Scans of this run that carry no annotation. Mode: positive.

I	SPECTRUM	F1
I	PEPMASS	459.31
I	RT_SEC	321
ProductMz	rel. int.
95.0859	36
109.1015	21
119.0858	16
133.1012	19
187.1484	23
189.1632	15
203.1432	70
205.1587	100
217.1588	24
441.3414	16
END

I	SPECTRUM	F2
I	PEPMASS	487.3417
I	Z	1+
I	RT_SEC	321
ProductMz	rel. int.
95.0860	96
107.0859	62
109.1016	57
121.1014	89
123.1170	67
149.1325	53
163.1482	100
175.1482	55
183.1018	90
231.2106	60
END

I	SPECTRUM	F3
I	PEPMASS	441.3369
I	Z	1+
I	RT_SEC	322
ProductMz	rel. int.
95.0860	65
107.0859	20
109.1014	37
121.1014	23
133.1012	22
189.1636	22
203.1431	100
217.1588	35
423.3262	33
441.3377	36
END

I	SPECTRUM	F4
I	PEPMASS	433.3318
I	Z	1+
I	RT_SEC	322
ProductMz	rel. int.
95.0859	57
119.0857	63
133.1013	51
159.1168	70
177.1274	98
191.1431	96
201.1638	61
223.1693	100
253.1951	58
397.3103	92
END

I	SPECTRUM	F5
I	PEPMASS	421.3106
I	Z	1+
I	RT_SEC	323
ProductMz	rel. int.
121.1015	23
143.0856	26
157.1013	23
159.1169	24
173.1325	25
183.1167	23
187.1482	34
197.1325	40
201.1275	100
215.1430	47
END

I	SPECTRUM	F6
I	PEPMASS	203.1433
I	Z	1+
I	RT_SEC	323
ProductMz	rel. int.
105.0702	16
119.0494	7
119.0858	9
133.1013	7
143.0856	79
147.1169	8
157.1012	23
159.1169	13
185.1326	30
203.1432	100
END

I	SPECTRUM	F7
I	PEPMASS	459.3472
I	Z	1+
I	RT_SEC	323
ProductMz	rel. int.
95.0860	39
107.0858	28
109.1016	36
119.0858	24
121.1014	31
161.1328	23
175.1482	27
187.1483	25
203.1432	48
205.1588	100
END

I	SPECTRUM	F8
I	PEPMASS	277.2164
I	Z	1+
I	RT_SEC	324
ProductMz	rel. int.
67.0548	32
69.0705	24
79.0547	56
81.0704	50
93.0703	100
95.0859	45
107.0858	70
121.1013	67
135.1168	66
149.1324	35
END

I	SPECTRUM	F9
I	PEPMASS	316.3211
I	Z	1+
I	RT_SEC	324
ProductMz	rel. int.
57.0705	2
70.0657	3
71.0861	2
88.0761	10
95.0859	1
102.0916	3
106.0866	10
298.3102	11
299.3140	1
316.3209	100
END

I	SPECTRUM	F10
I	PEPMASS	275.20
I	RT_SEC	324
ProductMz	rel. int.
81.0704	34
91.0547	47
95.0859	29
105.0703	72
119.0858	57
131.0856	28
133.1013	100
145.1013	32
147.1169	56
275.2005	88
END

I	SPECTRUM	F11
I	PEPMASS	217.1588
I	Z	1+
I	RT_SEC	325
ProductMz	rel. int.
131.0855	2
147.0804	10
149.0961	3
157.1012	2
161.0961	5
175.1117	31
176.1151	4
188.1196	10
189.1273	19
217.1587	100
END

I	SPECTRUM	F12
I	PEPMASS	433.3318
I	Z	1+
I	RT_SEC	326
ProductMz	rel. int.
95.0859	67
109.1015	59
119.0857	58
159.1169	69
177.1274	100
191.1430	93
201.1637	54
223.1690	78
253.1952	56
397.3102	76
END

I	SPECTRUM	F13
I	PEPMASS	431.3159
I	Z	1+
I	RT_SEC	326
ProductMz	rel. int.
64.0145	64
95.0859	78
119.0857	76
121.1012	79
125.0963	91
133.1012	99
135.1169	72
147.1169	100
187.1483	66
205.1587	78
END

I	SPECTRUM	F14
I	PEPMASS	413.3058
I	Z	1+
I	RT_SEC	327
ProductMz	rel. int.
95.0860	66
107.0859	68
109.1015	59
119.0858	61
121.1014	66
125.0963	100
133.1013	65
135.0805	60
147.1169	87
187.1482	82
END

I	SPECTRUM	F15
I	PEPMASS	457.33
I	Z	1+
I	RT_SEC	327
ProductMz	rel. int.
95.0859	54
107.0857	40
109.1014	46
121.1013	42
123.1168	35
201.1273	64
215.1432	35
219.1379	100
439.3204	42
457.3320	69
END

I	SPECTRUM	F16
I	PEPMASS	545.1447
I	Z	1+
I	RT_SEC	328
ProductMz	rel. int.
427.0808	26
429.0995	22
441.0981	14
445.0910	31
456.0830	19
459.1071	100
460.1114	26
470.0988	21
471.1071	42
487.1019	56
END

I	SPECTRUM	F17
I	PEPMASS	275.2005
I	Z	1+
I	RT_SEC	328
ProductMz	rel. int.
67.0548	32
81.0703	41
91.0545	52
93.0702	30
105.0701	81
119.0855	87
133.1011	94
145.1010	34
147.1166	74
275.2003	100
END

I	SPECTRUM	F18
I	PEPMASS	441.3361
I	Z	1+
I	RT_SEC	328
ProductMz	rel. int.
95.0859	8
107.0858	6
109.1013	7
121.1011	8
133.1008	6
135.1169	7
175.1479	6
203.1427	100
204.1463	12
217.1584	35
END

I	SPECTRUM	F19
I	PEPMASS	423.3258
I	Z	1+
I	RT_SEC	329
ProductMz	rel. int.
81.0704	23
93.0704	19
95.0860	29
107.0859	22
109.1015	22
121.1015	27
133.1013	18
187.1483	18
203.1432	70
217.1589	100
END

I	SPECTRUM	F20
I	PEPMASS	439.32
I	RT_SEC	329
ProductMz	rel. int.
95.0859	74
107.0859	64
109.1014	60
119.0857	62
121.1014	67
133.1014	66
187.1478	52
201.1277	63
203.1432	53
439.3215	100
END

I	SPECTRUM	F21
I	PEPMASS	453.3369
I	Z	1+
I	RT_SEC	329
ProductMz	rel. int.
95.0858	57
107.0858	45
109.1014	59
119.0856	59
121.1013	56
133.1012	62
147.1167	47
187.1480	58
435.3269	72
453.3383	100
END

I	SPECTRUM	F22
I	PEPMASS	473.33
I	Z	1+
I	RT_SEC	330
ProductMz	rel. int.
95.0860	100
107.0860	77
109.1015	90
119.0858	77
121.1015	81
133.1012	73
159.1167	64
177.1277	84
187.1485	63
203.1434	96
END

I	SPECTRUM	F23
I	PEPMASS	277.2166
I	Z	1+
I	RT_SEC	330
ProductMz	rel. int.
67.0548	57
69.0704	36
79.0547	57
81.0703	73
93.0702	100
95.0858	57
107.0857	72
121.1011	62
135.1167	63
277.2159	54
END

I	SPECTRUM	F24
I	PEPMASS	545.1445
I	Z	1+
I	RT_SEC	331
ProductMz	rel. int.
63.9345	15
427.0807	25
429.0993	23
445.0912	28
456.0836	20
459.1071	100
460.1114	27
470.0990	23
471.1070	45
487.1022	57
END

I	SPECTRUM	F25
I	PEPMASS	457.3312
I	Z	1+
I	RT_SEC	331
ProductMz	rel. int.
95.0858	42
109.1014	88
121.1012	38
127.1117	56
173.1323	35
189.1636	43
201.1271	92
203.1429	36
215.1431	47
219.1377	100
END

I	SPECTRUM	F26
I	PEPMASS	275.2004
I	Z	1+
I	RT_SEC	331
ProductMz	rel. int.
81.0703	50
91.0545	47
93.0702	40
95.0858	40
105.0701	85
119.0856	81
133.1011	94
145.1010	44
147.1167	68
275.2002	100
END

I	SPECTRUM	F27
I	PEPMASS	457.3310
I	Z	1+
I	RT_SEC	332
ProductMz	rel. int.
83.0859	28
95.0858	30
107.0856	28
109.1013	83
127.1117	54
173.1322	37
189.1634	32
201.1272	100
215.1428	51
219.1377	96
END

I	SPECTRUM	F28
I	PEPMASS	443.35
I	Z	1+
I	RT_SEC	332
ProductMz	rel. int.
95.0860	62
107.0859	54
109.1014	52
121.1014	56
159.1168	49
187.1482	100
201.1638	100
203.1431	64
205.1590	64
215.1793	44
END

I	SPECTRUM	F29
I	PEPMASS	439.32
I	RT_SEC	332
ProductMz	rel. int.
95.0859	53
107.0859	36
109.1014	40
121.1013	42
133.1011	40
159.1166	38
201.1274	99
203.1432	49
215.1430	100
439.3206	41
END

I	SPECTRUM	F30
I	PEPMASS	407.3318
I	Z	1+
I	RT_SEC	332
ProductMz	rel. int.
95.0859	37
109.1014	24
119.0857	24
121.1013	22
133.1012	20
145.1011	26
159.1168	27
187.1481	100
201.1638	63
203.1428	28
END

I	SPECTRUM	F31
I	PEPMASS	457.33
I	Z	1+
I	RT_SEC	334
ProductMz	rel. int.
95.0859	53
107.0858	33
109.1014	31
119.0857	31
121.1014	37
123.0806	100
159.1169	33
201.1639	33
215.1430	52
233.1539	37
END

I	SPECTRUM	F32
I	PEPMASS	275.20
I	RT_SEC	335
ProductMz	rel. int.
81.0704	46
91.0546	48
93.0703	45
95.0859	44
105.0702	84
107.0859	45
119.0857	99
133.1013	97
147.1168	71
275.2007	100
END

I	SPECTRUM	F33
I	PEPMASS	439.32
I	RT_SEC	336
ProductMz	rel. int.
95.0857	36
107.0856	26
109.1013	31
119.0854	26
121.1011	33
133.1009	31
187.1475	27
201.1271	100
215.1429	34
439.3194	42
END

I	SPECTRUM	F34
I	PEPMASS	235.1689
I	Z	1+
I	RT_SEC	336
ProductMz	rel. int.
57.0705	35
81.0703	6
93.0701	6
95.0858	6
107.0856	5
119.0857	4
121.1012	7
179.1063	42
180.1095	4
235.1688	100
END

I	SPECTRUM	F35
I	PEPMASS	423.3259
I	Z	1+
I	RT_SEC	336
ProductMz	rel. int.
95.0858	100
107.0857	58
109.1013	52
121.1013	69
133.1011	49
165.1274	91
187.1479	59
203.1430	81
217.1588	63
423.3271	65
END

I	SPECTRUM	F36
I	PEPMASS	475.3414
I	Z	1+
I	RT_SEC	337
ProductMz	rel. int.
95.0858	18
119.0856	12
121.1012	14
123.0806	14
177.1273	15
183.1015	18
205.1584	19
215.1427	14
233.1534	100
457.3312	13
END

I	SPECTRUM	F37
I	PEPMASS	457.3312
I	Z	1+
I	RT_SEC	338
ProductMz	rel. int.
95.0860	57
119.0858	45
121.1014	60
161.1324	44
177.1276	60
203.1432	93
205.1588	82
221.1536	78
233.1537	100
457.3319	53
END

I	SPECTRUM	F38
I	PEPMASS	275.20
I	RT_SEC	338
ProductMz	rel. int.
81.0704	43
91.0546	54
93.0703	36
95.0860	32
105.0702	84
119.0857	83
133.1013	100
145.1011	36
147.1169	76
275.2007	97
END

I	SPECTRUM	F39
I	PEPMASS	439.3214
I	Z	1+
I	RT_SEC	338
ProductMz	rel. int.
95.0859	73
97.1016	100
107.0859	48
109.1015	52
119.0857	48
121.1014	62
123.0807	51
203.1432	84
219.1381	60
233.1535	67
END

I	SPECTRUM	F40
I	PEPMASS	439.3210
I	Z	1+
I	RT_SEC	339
ProductMz	rel. int.
95.0860	58
97.1016	100
119.0857	45
123.0806	59
159.1168	47
189.1638	49
201.1638	48
219.1380	57
233.1537	77
439.3205	70
END

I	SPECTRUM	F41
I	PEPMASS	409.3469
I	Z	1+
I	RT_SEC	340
ProductMz	rel. int.
95.0859	69
107.0858	47
109.1014	38
121.1013	55
149.1324	56
163.1481	35
175.1481	37
177.1637	77
203.1794	100
205.1586	72
END

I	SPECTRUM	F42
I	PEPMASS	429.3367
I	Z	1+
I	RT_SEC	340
ProductMz	rel. int.
95.0859	40
107.0858	32
109.1014	38
121.1013	46
133.1012	33
135.1168	29
147.1168	31
179.1429	100
191.1432	37
205.1584	29
END

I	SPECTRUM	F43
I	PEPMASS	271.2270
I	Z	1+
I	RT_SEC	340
ProductMz	rel. int.
67.0549	47
69.0705	95
81.0704	87
83.0861	61
95.0860	100
97.1015	64
109.1014	82
119.0858	40
121.1013	41
133.1013	56
END

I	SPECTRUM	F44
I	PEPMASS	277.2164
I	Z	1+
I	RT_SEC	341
ProductMz	rel. int.
67.0549	44
79.0548	52
81.0704	57
93.0704	100
95.0860	48
107.0859	73
121.1014	73
135.1170	83
149.1326	40
277.2166	39
END

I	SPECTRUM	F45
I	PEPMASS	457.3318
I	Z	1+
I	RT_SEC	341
ProductMz	rel. int.
95.0859	45
97.1015	38
119.0858	31
121.1013	38
177.1274	80
179.1431	31
203.1432	36
221.1537	41
233.1538	100
457.3318	44
END

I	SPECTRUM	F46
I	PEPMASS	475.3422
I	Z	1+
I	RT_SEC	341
ProductMz	rel. int.
95.0860	9
97.1015	10
177.1275	14
179.1436	8
201.1639	10
215.1433	13
233.1537	100
234.1570	10
439.3210	10
457.3328	13
END

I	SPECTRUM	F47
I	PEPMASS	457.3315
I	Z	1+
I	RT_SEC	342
ProductMz	rel. int.
95.0858	54
97.1015	42
121.1012	42
123.0805	37
177.1273	76
179.1429	32
203.1427	38
221.1536	39
233.1534	100
457.3309	35
END

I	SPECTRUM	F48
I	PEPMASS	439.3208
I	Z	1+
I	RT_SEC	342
ProductMz	rel. int.
95.0858	85
97.1015	100
107.0858	59
109.1013	81
119.0856	58
121.1012	75
133.1012	61
203.1428	94
219.1378	60
439.3199	91
END

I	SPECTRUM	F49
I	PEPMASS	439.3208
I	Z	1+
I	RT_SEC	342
ProductMz	rel. int.
95.0859	53
97.1016	55
109.1015	42
119.0857	33
121.1013	45
133.1012	41
163.1117	35
189.1639	34
219.1382	32
439.3204	100
END

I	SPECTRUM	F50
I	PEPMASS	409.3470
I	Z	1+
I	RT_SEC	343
ProductMz	rel. int.
95.0860	69
107.0859	53
109.1015	39
121.1014	50
149.1325	58
163.1481	40
175.1481	36
177.1638	70
203.1795	100
205.1587	57
END

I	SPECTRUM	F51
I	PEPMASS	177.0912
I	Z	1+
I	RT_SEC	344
ProductMz	rel. int.
69.0341	13
91.0547	10
93.0703	20
107.0859	20
121.0650	17
121.1014	33
131.0856	24
135.0806	15
149.0961	100
177.0911	61
END

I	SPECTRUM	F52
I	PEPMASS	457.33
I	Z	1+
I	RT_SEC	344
ProductMz	rel. int.
95.0859	94
107.0858	71
109.1014	79
119.0857	62
121.1014	60
133.1012	60
177.1275	62
203.1430	68
205.1585	100
233.1533	91
END

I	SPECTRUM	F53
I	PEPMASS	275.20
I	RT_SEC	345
ProductMz	rel. int.
81.0704	45
91.0547	49
93.0703	33
105.0702	89
107.0859	37
119.0857	100
133.1012	81
145.1012	34
147.1169	47
275.2006	99
END

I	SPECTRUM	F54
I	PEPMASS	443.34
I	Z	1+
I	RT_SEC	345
ProductMz	rel. int.
147.0803	17
148.0837	10
201.1273	7
202.1307	7
203.1431	96
204.1464	100
205.1471	11
217.1587	9
218.1620	11
443.3431	7
END

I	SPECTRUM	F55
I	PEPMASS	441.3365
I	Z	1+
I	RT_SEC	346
ProductMz	rel. int.
147.0802	13
201.1273	6
203.1429	100
204.1463	10
217.1584	10
423.3259	4
441.3363	14
END

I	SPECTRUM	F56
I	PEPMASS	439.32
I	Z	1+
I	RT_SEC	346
ProductMz	rel. int.
95.0859	23
107.0858	21
109.1013	26
121.1012	25
133.1011	23
159.1166	21
187.1479	23
201.1272	100
203.1429	67
215.1432	22
END

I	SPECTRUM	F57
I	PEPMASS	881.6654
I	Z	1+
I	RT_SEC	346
ProductMz	rel. int.
201.1272	7
203.1429	91
204.1464	8
217.1585	12
423.3255	11
441.3361	100
442.3394	20
END

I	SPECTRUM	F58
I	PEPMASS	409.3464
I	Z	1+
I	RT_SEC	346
ProductMz	rel. int.
95.0859	69
107.0858	49
109.1014	40
121.1013	54
149.1324	59
175.1480	39
177.1636	80
187.1481	39
203.1793	100
205.1586	57
END

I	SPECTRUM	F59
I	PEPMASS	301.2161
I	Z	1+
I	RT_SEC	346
ProductMz	rel. int.
69.0705	86
83.0497	52
95.0858	58
107.0858	66
109.1013	54
123.1168	61
149.0960	94
163.1113	81
177.0907	70
301.2158	100
END

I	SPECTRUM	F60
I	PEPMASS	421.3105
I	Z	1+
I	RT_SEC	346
ProductMz	rel. int.
95.0858	9
109.1014	15
121.1013	15
133.1012	12
159.1167	10
173.1324	19
187.1480	18
201.1273	100
202.1307	10
215.1430	17
END

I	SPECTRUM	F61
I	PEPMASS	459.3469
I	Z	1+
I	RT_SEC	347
ProductMz	rel. int.
69.0704	100
83.0859	45
95.0859	60
107.0858	39
109.1013	56
121.1012	43
125.1325	54
177.1272	44
203.1431	46
221.1535	51
END

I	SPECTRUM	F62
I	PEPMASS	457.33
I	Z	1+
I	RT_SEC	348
ProductMz	rel. int.
95.0859	100
107.0858	74
109.1013	89
119.0855	63
121.1012	87
133.1014	71
135.1168	57
161.1325	59
187.1481	85
205.1588	75
END

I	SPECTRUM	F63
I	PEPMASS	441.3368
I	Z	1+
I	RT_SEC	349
ProductMz	rel. int.
121.1014	4
133.1013	5
147.0804	14
201.1274	8
203.1430	100
204.1464	10
205.1587	7
217.1586	10
423.3250	5
441.3359	14
END

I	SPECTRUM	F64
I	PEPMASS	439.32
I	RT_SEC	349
ProductMz	rel. int.
95.0859	17
109.1015	20
119.0857	13
121.1014	13
133.1013	14
187.1483	16
189.1639	12
201.1275	53
215.1431	32
439.3208	100
END

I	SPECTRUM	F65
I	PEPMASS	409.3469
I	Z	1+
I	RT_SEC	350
ProductMz	rel. int.
95.0860	81
107.0858	60
109.1015	56
121.1014	58
149.1326	61
163.1482	45
175.1483	46
177.1639	71
203.1796	100
205.1589	59
END

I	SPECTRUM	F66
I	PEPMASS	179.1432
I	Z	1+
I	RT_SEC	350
ProductMz	rel. int.
67.0549	81
79.0548	58
81.0704	100
91.0547	41
93.0703	46
95.0860	92
97.0652	37
119.0858	43
133.1013	33
179.1431	75
END

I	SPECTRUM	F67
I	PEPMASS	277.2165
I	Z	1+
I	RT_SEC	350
ProductMz	rel. int.
67.0549	38
71.0862	38
79.0548	52
81.0704	60
93.0703	100
95.0860	41
107.0859	71
121.1014	63
135.1169	76
277.2162	26
END

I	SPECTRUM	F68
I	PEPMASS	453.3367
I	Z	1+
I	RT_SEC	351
ProductMz	rel. int.
95.0860	78
107.0859	77
109.1015	75
119.0858	64
121.1014	83
133.1014	73
159.1167	59
187.1480	57
189.1640	100
201.1639	62
END

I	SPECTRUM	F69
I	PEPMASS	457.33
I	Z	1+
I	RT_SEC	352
ProductMz	rel. int.
63.9038	30
95.0858	48
107.0858	41
109.1014	100
121.1012	52
133.1011	30
135.1168	29
177.1272	38
201.1273	41
219.1377	69
END

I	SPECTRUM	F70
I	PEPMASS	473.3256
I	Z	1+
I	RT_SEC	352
ProductMz	rel. int.
95.0859	32
107.0858	25
109.1014	31
119.0858	20
121.1012	30
133.1012	21
147.1168	19
187.1480	25
205.1586	100
215.1430	20
END

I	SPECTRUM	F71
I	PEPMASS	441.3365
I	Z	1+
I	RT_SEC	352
ProductMz	rel. int.
95.0860	7
109.1015	7
121.1013	7
147.0804	11
201.1274	11
203.1431	100
204.1466	10
205.1588	8
217.1589	11
441.3361	7
END

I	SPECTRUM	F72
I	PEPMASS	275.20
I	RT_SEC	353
ProductMz	rel. int.
81.0704	41
91.0546	46
93.0703	43
95.0859	33
105.0702	86
119.0858	94
133.1012	95
145.1011	34
147.1168	71
275.2006	100
END

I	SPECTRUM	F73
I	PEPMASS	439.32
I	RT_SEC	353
ProductMz	rel. int.
95.0859	48
107.0859	26
109.1015	33
121.1013	29
135.1169	27
149.0961	28
203.1432	38
205.1588	78
217.1225	56
439.3208	100
END

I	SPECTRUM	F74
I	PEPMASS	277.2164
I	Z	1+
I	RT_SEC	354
ProductMz	rel. int.
67.0549	28
79.0548	43
81.0704	41
93.0703	100
95.0860	28
107.0858	59
121.1013	37
135.1169	41
149.1325	25
277.2163	19
END

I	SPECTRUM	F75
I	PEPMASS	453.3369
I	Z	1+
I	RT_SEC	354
ProductMz	rel. int.
95.0859	100
107.0858	89
119.0858	94
121.1013	80
133.1011	78
135.1169	89
147.1167	79
175.1482	94
187.1481	82
201.1639	83
END

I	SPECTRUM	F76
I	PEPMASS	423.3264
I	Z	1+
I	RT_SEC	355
ProductMz	rel. int.
95.0860	85
107.0858	81
109.1015	70
119.0857	72
121.1014	80
175.1482	82
189.1637	100
201.1638	89
203.1431	94
217.1588	70
END

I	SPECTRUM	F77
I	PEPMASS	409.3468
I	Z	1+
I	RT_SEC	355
ProductMz	rel. int.
95.0859	86
107.0859	71
109.1015	64
121.1014	89
135.1169	64
149.1325	57
175.1481	57
177.1637	75
187.1481	69
203.1795	100
END

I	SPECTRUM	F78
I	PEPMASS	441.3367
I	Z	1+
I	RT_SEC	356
ProductMz	rel. int.
95.0860	34
107.0859	31
119.0857	33
121.1013	42
175.1481	46
189.1639	49
201.1638	41
203.1431	100
205.1589	48
217.1591	35
END

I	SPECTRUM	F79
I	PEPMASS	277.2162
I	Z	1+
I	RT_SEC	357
ProductMz	rel. int.
67.0549	73
69.0706	69
79.0548	54
81.0341	69
81.0705	81
93.0704	100
95.0496	62
95.0861	43
107.0860	57
277.2166	50
END

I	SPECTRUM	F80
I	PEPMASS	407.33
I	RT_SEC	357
ProductMz	rel. int.
81.0704	39
95.0860	61
107.0860	51
121.1015	67
135.1170	59
145.1013	35
157.1013	39
187.1483	100
213.1641	36
407.3318	47
END

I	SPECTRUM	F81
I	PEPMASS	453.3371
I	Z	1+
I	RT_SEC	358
ProductMz	rel. int.
95.0861	90
107.0860	73
119.0858	57
121.1016	69
123.1171	64
133.1014	60
135.1170	100
147.1170	62
201.1642	84
203.1797	72
END

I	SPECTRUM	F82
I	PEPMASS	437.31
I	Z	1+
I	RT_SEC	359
ProductMz	rel. int.
95.0861	90
107.0860	79
109.1016	96
119.0859	81
121.1014	88
133.1014	100
135.1171	66
147.1170	70
159.1171	82
189.1640	72
END

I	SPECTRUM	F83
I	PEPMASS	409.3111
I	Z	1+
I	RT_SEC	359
ProductMz	rel. int.
95.0861	23
107.0860	13
109.1016	22
121.1015	15
133.1014	10
135.1171	12
173.1328	12
187.1485	18
239.1797	13
409.3104	100
END

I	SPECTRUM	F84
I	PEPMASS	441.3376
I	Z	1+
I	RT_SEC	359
ProductMz	rel. int.
95.0862	44
107.0861	36
109.1018	34
121.1018	41
133.1016	30
175.1487	32
203.1437	100
205.1592	54
217.1594	41
441.3387	31
END

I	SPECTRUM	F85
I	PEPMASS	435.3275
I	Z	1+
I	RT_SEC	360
ProductMz	rel. int.
119.0858	39
121.1015	32
133.1013	39
175.1484	42
189.1641	38
199.1483	46
201.1640	58
213.1640	39
389.3211	57
435.3266	100
END

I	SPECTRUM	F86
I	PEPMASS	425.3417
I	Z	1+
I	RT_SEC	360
ProductMz	rel. int.
95.0860	81
119.0858	77
121.1014	69
133.1014	69
149.1326	83
163.1482	72
175.1484	83
177.1639	81
187.1482	100
189.1639	85
END

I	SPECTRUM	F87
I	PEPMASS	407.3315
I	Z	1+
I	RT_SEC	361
ProductMz	rel. int.
95.0860	20
107.0859	16
121.1013	17
145.1013	18
159.1169	17
187.1481	100
201.1637	38
213.1637	18
229.1950	16
407.3309	17
END

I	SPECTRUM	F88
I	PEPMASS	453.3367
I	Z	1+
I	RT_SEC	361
ProductMz	rel. int.
95.0860	64
119.0858	65
165.1276	98
175.1482	88
177.1639	65
187.1482	100
189.1644	64
201.1639	71
213.1642	79
215.1795	64
END

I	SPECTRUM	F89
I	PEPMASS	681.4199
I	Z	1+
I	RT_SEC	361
ProductMz	rel. int.
203.0528	100
283.1154	20
347.2563	6
439.3552	12
441.3708	10
457.3656	10
607.3826	6
619.4192	22
620.4217	6
681.4182	7
END

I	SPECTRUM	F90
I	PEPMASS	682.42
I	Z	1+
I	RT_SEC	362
ProductMz	rel. int.
203.0527	100
204.0561	10
283.1152	19
347.2557	5
439.3552	7
440.3588	6
441.3698	8
457.3654	6
619.4187	12
620.4216	12
END

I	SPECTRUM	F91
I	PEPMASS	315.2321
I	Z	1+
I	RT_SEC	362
ProductMz	rel. int.
109.1016	59
121.1015	100
133.1015	52
135.1170	58
173.1326	62
185.1326	66
187.1482	89
199.1485	53
241.1953	93
315.2322	56
END

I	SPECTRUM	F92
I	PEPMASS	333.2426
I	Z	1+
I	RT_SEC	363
ProductMz	rel. int.
69.0705	21
95.0859	23
109.1013	34
121.1013	39
123.1169	17
133.1011	32
147.1166	32
161.1323	34
195.1014	25
203.1793	100
END

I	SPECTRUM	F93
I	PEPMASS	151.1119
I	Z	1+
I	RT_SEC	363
ProductMz	rel. int.
67.0549	37
69.0705	100
81.0341	95
81.0704	55
83.0497	32
93.0704	26
95.0496	81
109.0652	24
133.1013	32
151.1119	79
END

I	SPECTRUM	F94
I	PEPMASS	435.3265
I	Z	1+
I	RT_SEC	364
ProductMz	rel. int.
69.0706	62
159.1170	43
175.1483	100
199.1482	34
201.1639	48
213.1639	81
215.1795	38
379.2634	34
389.3203	37
435.3269	93
END

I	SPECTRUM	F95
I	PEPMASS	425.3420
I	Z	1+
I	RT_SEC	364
ProductMz	rel. int.
95.0860	72
109.1014	51
119.0858	66
121.1015	51
133.1014	63
149.1325	60
175.1484	67
177.1640	72
187.1482	100
189.1637	70
END

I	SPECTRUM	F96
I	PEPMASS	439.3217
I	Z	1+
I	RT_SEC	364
ProductMz	rel. int.
95.0860	16
107.0859	14
109.1015	15
119.0859	11
121.1014	15
159.1171	11
187.1486	16
201.1277	22
203.1433	13
439.3209	100
END

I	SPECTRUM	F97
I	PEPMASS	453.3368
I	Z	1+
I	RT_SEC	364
ProductMz	rel. int.
95.0860	60
121.1015	52
165.1275	100
175.1482	58
187.1483	76
189.1640	49
201.1641	47
213.1636	57
215.1799	49
407.3325	50
END

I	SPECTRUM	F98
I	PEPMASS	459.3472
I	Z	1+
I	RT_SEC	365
ProductMz	rel. int.
95.0860	30
97.1016	100
107.0860	21
109.1014	26
119.0858	22
121.1014	28
145.1012	22
159.1174	20
201.1638	25
217.1588	62
END

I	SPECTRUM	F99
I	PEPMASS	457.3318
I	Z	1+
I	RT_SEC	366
ProductMz	rel. int.
95.0859	34
107.0859	27
109.1016	35
121.1015	44
133.1013	23
135.1169	25
147.1168	23
187.1480	23
205.1588	83
332.2348	100
END

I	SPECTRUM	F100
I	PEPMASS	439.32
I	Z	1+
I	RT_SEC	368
ProductMz	rel. int.
95.0860	13
109.1016	9
145.1014	20
159.1171	9
187.1483	100
188.1516	12
201.1640	12
203.1434	36
217.1589	11
439.3204	14
END

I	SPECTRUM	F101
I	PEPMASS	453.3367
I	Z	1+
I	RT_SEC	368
ProductMz	rel. int.
95.0860	95
107.0859	84
109.1016	76
119.0858	81
121.1014	88
133.1013	72
147.1170	65
165.1275	67
175.1483	71
187.1482	100
END

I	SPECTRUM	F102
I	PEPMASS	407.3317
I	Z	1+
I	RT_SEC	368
ProductMz	rel. int.
95.0861	9
109.1016	8
119.0858	7
121.1014	7
133.1013	8
145.1013	17
159.1170	13
187.1483	100
188.1516	12
201.1639	47
END

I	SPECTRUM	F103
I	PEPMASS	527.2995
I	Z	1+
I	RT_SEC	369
ProductMz	rel. int.
64.0224	7
179.1045	5
325.1773	18
367.1883	16
411.2144	20
412.2185	8
493.2941	6
495.2721	100
496.2755	23
527.2946	38
END

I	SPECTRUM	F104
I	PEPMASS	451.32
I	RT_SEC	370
ProductMz	rel. int.
95.0860	51
107.0859	48
119.0859	51
149.0962	78
173.1327	76
175.1483	59
187.1484	73
201.1640	56
217.1590	100
405.3163	59
END

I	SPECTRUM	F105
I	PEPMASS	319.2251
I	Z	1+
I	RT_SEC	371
ProductMz	rel. int.
69.0704	23
81.0702	14
93.0705	13
95.0858	25
107.0858	13
109.0652	14
109.1014	22
116.9719	13
133.1015	12
319.2246	100
END

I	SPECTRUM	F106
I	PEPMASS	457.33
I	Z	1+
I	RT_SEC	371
ProductMz	rel. int.
95.0859	95
107.0858	83
109.1014	86
119.0856	60
121.1015	100
123.1169	59
133.1011	73
135.1168	64
147.1166	59
205.1583	59
END

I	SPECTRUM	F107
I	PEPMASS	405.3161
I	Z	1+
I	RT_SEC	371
ProductMz	rel. int.
95.0859	31
109.1015	21
121.1013	21
145.1012	32
171.1167	22
183.1168	21
185.1324	68
187.1481	100
199.1481	49
201.1639	32
END

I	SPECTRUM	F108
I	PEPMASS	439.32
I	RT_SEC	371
ProductMz	rel. int.
95.0860	86
107.0859	61
109.1014	85
119.0858	47
121.1014	55
145.1012	66
187.1482	80
203.1432	100
205.1586	59
269.1901	99
END

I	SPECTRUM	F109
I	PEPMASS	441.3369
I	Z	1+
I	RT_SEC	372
ProductMz	rel. int.
95.0860	16
119.0858	18
121.1015	21
175.1483	19
189.1639	19
201.1642	19
203.1433	100
205.1591	31
217.1589	49
423.3259	22
END

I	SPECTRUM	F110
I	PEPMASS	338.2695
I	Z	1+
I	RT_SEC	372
ProductMz	rel. int.
67.0549	28
69.0705	25
81.0704	38
95.0860	38
121.1015	29
139.1119	29
278.2481	28
296.2586	100
310.2742	34
338.2692	22
END

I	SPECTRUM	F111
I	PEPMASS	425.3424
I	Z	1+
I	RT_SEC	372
ProductMz	rel. int.
81.0704	63
95.0860	100
107.0858	75
109.1014	81
119.0856	57
121.1014	72
135.1168	67
187.1480	89
201.1636	63
205.1586	89
END

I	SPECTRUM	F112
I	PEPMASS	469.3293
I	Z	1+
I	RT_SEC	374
ProductMz	rel. int.
69.0705	15
83.0860	14
95.0859	17
97.1016	17
109.1015	12
125.0963	13
133.1012	13
147.0803	22
201.1273	14
203.1431	100
END

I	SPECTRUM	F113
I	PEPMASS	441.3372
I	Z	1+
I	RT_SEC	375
ProductMz	rel. int.
95.0860	85
107.0859	60
109.1015	72
121.1015	82
133.1013	51
135.1169	50
147.1170	46
175.1484	46
203.1433	100
205.1590	52
END

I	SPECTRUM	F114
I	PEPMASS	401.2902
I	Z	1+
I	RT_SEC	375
ProductMz	rel. int.
57.0707	100
67.0549	21
71.0862	89
81.0705	46
83.0861	37
85.1017	63
95.0860	74
97.0289	91
97.1017	21
109.1016	40
END

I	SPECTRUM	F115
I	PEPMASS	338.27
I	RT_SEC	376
ProductMz	rel. int.
67.0549	14
69.0705	11
81.0704	21
95.0859	23
109.1014	12
140.1070	13
261.2212	13
278.2479	29
296.2585	100
297.2619	15
END

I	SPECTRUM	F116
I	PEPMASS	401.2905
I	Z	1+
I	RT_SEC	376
ProductMz	rel. int.
57.0707	100
69.0706	23
71.0862	91
81.0705	45
83.0861	37
85.1018	60
95.0861	73
97.0289	89
109.1016	39
283.2633	28
END

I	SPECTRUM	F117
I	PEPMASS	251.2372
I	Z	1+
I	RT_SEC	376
ProductMz	rel. int.
57.0342	38
57.0706	33
67.0549	36
69.0705	28
71.0862	31
81.0704	59
95.0860	100
109.1015	43
121.1014	16
169.1587	51
END

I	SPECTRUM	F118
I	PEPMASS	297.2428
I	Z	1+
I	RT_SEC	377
ProductMz	rel. int.
57.0706	17
67.0549	14
69.0706	9
71.0861	18
81.0705	20
95.0860	31
109.1015	12
169.1587	26
183.1380	100
184.1414	8
END

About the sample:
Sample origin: Euphorbiaceae
MS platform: Q-Exactive Plus
Preparation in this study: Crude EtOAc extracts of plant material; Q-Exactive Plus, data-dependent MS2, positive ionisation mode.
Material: plant crude extract
Setting: New Caledonia
Method: Q-Exactive Plus, ddMS2, positive mode
Extract: ethyl acetate
Dataset: New Caledonian Euphorbiaceae part1
